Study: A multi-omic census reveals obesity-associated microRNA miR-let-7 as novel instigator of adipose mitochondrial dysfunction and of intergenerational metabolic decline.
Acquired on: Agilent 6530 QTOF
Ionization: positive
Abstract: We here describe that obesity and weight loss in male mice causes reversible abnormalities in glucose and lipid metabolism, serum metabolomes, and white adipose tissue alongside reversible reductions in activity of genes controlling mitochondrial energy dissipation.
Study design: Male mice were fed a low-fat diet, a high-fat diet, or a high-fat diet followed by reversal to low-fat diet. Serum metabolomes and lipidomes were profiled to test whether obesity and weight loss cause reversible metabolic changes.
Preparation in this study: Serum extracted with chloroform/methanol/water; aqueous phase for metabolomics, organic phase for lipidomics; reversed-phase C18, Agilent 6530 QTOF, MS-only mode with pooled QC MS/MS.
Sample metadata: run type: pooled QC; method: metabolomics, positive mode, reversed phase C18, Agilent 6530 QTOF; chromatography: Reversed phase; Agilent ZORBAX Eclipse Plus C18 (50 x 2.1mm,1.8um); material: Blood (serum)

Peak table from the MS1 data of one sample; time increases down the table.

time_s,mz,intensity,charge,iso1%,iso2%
503,438.375,1.1e3,-,-,-
503,895.493,1.0e3,-,-,-
503,421.477,9.0e2,-,-,-
503,992.742,8.6e2,1,100,-
503,150.113,8.4e2,-,-,-
503,424.363,7.6e2,-,-,-
503,360.341,1.1e3,-,-,-
503,456.301,9.7e2,-,-,-
503,623.955,8.2e2,-,-,-
503,350.320,6.8e2,-,-,-
503,108.080,6.4e2,-,-,-
504,422.324,2.3e3,-,-,-
504,335.221,1.5e3,-,-,-
504,944.986,9.2e2,-,-,-
504,173.077,8.2e2,-,-,-
504,167.032,7.0e2,-,-,-
504,406.300,6.8e2,-,-,-
504,425.358,6.7e2,-,-,-
504,398.233,6.1e2,-,-,-
504,645.472,1.1e3,-,-,-
504,173.080,9.9e2,-,-,-
504,861.625,9.8e2,-,-,-
504,901.432,9.8e2,-,-,-
504,102.080,9.4e2,-,-,-
504,448.347,8.9e2,-,-,-
504,602.438,7.2e2,-,-,-
504,108.075,6.6e2,-,-,-
504,458.282,2.5e3,-,-,-
504,894.487,1.7e3,-,-,-
504,389.395,1.2e3,-,-,-
504,758.219,9.6e2,-,-,-
504,136.055,8.5e2,-,-,-
504,999.693,8.0e2,-,-,-
504,482.402,7.6e2,-,-,-
505,623.450,1.2e3,-,-,-
505,298.346,9.9e2,-,-,-
505,270.978,7.7e2,-,-,-
505,271.156,6.9e2,-,-,-
505,601.443,1.3e3,-,-,-
505,195.123,1.3e3,-,-,-
